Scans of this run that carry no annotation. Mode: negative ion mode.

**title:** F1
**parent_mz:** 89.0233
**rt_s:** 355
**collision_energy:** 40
M/Z, Height
89.023, 1000
71.013, 23
87.007, 13

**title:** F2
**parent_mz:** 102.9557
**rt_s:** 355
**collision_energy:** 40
M/Z, Height
92.958, 1000

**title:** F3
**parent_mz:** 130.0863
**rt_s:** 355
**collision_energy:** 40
M/Z, Height
130.086, 1000
61.987, 154
88.040, 122
102.987, 111
80.060, 101

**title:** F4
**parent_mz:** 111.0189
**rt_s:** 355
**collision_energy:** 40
M/Z, Height
111.019, 1000
68.994, 408

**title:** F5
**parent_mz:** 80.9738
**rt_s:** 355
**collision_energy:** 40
M/Z, Height
80.916, 1000

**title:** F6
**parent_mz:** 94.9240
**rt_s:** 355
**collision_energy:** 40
M/Z, Height
94.924, 1000
78.958, 229
54.899, 19

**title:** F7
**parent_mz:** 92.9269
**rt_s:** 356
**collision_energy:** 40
M/Z, Height
92.927, 1000
80.055, 15

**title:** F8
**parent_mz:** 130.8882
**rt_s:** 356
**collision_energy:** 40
M/Z, Height
130.888, 1000
102.987, 9
115.921, 5
85.065, 5

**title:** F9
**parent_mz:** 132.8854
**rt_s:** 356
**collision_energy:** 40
M/Z, Height
132.885, 1000
115.919, 34
92.024, 28
91.948, 17

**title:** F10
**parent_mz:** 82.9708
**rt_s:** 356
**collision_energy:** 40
M/Z, Height
56.983, 1000
75.954, 978
57.319, 967
51.376, 927
65.696, 912
71.524, 906
69.548, 877
57.529, 866
68.941, 859
78.387, 851
63.161, 847
80.423, 842
50.879, 787
79.249, 782
59.298, 778
59.306, 753
66.205, 726

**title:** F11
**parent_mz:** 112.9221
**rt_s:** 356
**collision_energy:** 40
M/Z, Height
112.922, 1000
68.995, 208
64.067, 81
67.866, 79

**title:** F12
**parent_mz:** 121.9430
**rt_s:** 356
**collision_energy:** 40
M/Z, Height
61.987, 1000
94.956, 127
105.716, 67
116.997, 60
80.500, 54
83.819, 54
106.229, 53

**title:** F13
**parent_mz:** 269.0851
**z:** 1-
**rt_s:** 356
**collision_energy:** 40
M/Z, Height
155.910, 1000
269.085, 960
92.927, 220
205.123, 209
94.924, 206
61.987, 137
156.910, 94
155.988, 66
152.881, 63
138.919, 44
210.843, 44
137.943, 43
247.932, 32
155.936, 31

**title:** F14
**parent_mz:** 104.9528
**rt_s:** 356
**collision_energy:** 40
M/Z, Height
92.958, 1000
102.592, 539

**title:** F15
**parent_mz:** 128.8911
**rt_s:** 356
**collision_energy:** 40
M/Z, Height
128.891, 1000
61.987, 11
72.945, 5

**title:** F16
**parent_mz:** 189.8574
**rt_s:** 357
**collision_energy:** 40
M/Z, Height
143.864, 1000
61.987, 155
145.862, 127
161.875, 120
189.858, 110
102.948, 39

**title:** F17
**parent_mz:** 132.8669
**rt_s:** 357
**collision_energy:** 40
M/Z, Height
132.866, 1000
92.024, 78
115.920, 65
99.925, 37

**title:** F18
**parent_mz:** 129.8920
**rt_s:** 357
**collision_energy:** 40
M/Z, Height
129.892, 1000
61.987, 100
102.987, 73
85.065, 47

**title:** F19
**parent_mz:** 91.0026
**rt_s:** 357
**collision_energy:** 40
M/Z, Height
81.412, 1000

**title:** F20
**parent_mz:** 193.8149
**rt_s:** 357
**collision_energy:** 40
M/Z, Height
160.841, 1000
158.846, 103
193.815, 47
61.987, 35

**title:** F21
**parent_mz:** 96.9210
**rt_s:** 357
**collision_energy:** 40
M/Z, Height
78.958, 1000
96.921, 696
75.379, 59

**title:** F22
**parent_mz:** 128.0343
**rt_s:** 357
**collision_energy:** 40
M/Z, Height
128.034, 1000
61.987, 256
110.881, 135
58.972, 113
88.039, 107

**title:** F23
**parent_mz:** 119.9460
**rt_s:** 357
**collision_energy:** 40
M/Z, Height
61.987, 1000
92.959, 57
119.946, 30

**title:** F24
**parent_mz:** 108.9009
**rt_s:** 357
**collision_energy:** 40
M/Z, Height
108.901, 1000
102.674, 366
56.821, 341

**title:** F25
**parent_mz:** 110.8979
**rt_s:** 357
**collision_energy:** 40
M/Z, Height
68.995, 1000
110.898, 932

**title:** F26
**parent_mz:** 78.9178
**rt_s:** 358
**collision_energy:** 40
M/Z, Height
78.918, 1000
78.958, 86

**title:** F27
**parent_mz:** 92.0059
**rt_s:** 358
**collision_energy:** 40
M/Z, Height
51.264, 1000
68.932, 792
54.337, 762

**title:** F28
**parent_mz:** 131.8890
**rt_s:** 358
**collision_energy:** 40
M/Z, Height
131.889, 1000
115.920, 192
80.063, 80
80.075, 68
57.078, 62

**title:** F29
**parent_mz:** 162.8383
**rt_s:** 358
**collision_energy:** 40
M/Z, Height
162.838, 1000
162.862, 29
162.788, 11
162.903, 8

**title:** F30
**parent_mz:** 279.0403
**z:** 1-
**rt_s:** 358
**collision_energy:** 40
M/Z, Height
221.082, 1000
131.024, 692
165.939, 402
71.049, 373
74.961, 284
279.041, 282
121.028, 213
69.033, 176
137.944, 160
61.987, 117
133.021, 111
177.090, 105
222.084, 98
121.949, 91
134.036, 86
147.007, 73
76.958, 62
149.096, 59
131.046, 50
131.003, 38
166.938, 38
221.123, 27

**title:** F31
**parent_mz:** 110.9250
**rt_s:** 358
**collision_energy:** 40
M/Z, Height
110.925, 1000
68.994, 277

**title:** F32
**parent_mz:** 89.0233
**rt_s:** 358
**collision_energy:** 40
M/Z, Height
89.023, 1000
71.013, 28
87.008, 27
72.734, 10

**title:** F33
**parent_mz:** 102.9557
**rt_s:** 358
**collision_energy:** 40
M/Z, Height
53.167, 1000
92.959, 971

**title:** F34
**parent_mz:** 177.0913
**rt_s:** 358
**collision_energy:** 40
M/Z, Height
141.867, 1000
61.987, 798
71.049, 557
69.034, 447
119.946, 352
149.022, 278
177.091, 234
92.927, 212
134.037, 194
159.876, 153
147.080, 146
121.029, 96
160.840, 96
80.061, 83

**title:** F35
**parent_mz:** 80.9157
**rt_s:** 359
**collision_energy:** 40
M/Z, Height
80.916, 1000

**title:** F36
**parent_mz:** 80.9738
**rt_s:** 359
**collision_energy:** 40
M/Z, Height
52.924, 1000
66.025, 900

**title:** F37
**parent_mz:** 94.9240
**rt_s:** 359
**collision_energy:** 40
M/Z, Height
94.924, 1000
78.958, 194
79.956, 26

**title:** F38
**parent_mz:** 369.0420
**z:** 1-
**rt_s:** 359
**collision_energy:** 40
M/Z, Height
221.026, 1000
61.987, 718
164.963, 490
183.011, 376
199.005, 340
148.968, 172
222.028, 164
303.088, 102
170.002, 100
165.079, 85
213.232, 67

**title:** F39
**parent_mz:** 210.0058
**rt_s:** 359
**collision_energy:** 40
M/Z, Height
61.987, 1000

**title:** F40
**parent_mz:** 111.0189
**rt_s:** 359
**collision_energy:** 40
M/Z, Height
111.019, 1000
68.994, 351
101.857, 157
63.979, 157

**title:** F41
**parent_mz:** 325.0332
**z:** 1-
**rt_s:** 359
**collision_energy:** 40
M/Z, Height
183.011, 1000
177.017, 441
149.021, 308
92.927, 166
184.017, 135
179.013, 88
178.019, 88
150.023, 87
151.019, 86
130.888, 73
132.886, 72
94.924, 71
120.954, 66
197.029, 47
225.068, 43
170.003, 42

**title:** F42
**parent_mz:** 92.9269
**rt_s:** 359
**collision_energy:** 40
M/Z, Height
92.927, 1000
83.890, 10

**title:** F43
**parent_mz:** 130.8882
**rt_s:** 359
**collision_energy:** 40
M/Z, Height
130.888, 1000
115.919, 7

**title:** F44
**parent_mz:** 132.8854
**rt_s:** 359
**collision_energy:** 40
M/Z, Height
132.885, 1000
115.919, 32
99.924, 23
92.024, 23
62.056, 18

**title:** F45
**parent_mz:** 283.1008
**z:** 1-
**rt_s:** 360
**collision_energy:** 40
M/Z, Height
283.101, 1000
92.927, 293
219.138, 201
167.937, 126
94.924, 105
61.987, 95
130.888, 89
128.891, 84
155.989, 78
139.941, 70
168.937, 64
150.885, 47
169.933, 35
80.963, 29

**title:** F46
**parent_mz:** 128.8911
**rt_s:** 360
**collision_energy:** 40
M/Z, Height
128.891, 1000
61.987, 23

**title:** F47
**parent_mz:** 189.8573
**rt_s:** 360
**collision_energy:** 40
M/Z, Height
143.864, 1000
61.987, 144
161.875, 123
145.862, 120
189.858, 111
102.948, 26
144.865, 21

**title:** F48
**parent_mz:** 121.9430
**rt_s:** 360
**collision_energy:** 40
M/Z, Height
61.987, 1000
60.200, 40
94.029, 39
74.847, 37

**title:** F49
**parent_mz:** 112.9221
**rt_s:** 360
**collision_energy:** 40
M/Z, Height
112.922, 1000
68.995, 350
63.029, 136
103.603, 119
60.254, 106

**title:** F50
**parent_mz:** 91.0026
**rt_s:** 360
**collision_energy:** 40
M/Z, Height
59.048, 1000
80.019, 972
81.990, 970
70.903, 878
71.893, 839
54.068, 804
76.983, 759

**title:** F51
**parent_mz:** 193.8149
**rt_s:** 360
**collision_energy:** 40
M/Z, Height
160.841, 1000
158.846, 94
193.815, 47
61.987, 29

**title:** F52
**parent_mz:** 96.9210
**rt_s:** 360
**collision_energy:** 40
M/Z, Height
78.958, 1000
96.921, 818
51.532, 78
62.440, 76
68.218, 67

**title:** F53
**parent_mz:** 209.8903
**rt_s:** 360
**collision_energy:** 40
M/Z, Height
61.987, 1000

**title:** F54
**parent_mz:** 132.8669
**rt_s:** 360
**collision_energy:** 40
M/Z, Height
132.866, 1000
115.919, 75
99.925, 65
92.024, 60
52.076, 31
81.115, 29

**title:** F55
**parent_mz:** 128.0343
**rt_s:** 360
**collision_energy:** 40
M/Z, Height
128.034, 1000
61.987, 495
55.005, 108

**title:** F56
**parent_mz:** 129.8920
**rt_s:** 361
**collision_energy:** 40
M/Z, Height
129.892, 1000
61.987, 198
88.039, 53

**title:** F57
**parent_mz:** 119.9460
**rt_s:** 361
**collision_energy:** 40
M/Z, Height
61.987, 1000
119.946, 39
92.959, 25

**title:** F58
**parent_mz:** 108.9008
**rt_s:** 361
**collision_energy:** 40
M/Z, Height
108.901, 1000
80.521, 389

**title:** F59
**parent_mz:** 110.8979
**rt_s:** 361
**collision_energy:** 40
M/Z, Height
68.994, 1000
110.898, 966

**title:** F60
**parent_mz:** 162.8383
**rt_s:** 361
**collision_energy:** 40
M/Z, Height
162.838, 1000
61.987, 5

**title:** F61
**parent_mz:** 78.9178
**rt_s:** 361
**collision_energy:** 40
M/Z, Height
78.918, 1000
78.958, 48

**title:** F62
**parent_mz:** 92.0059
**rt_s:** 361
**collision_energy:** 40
M/Z, Height
80.051, 1000
79.839, 922
64.884, 870
80.063, 838

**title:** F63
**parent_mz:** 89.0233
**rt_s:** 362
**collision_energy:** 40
M/Z, Height
89.023, 1000
87.008, 25
71.013, 24

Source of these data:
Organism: Homo sapiens
MS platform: Thermo Q Exactive HF-X Orbitrap
Method: negative ion mode
Material: gastric cancer cells
Genotype: ESRP1 knockdown (shRNA)
Strain: SNU-668 Erastin-resistant
Run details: chromatography: Reversed phase; ACQUITY UPLC HSS T3 (100 x 2.1 mm, 1.8 µm); sample source: siESRP1_5
Data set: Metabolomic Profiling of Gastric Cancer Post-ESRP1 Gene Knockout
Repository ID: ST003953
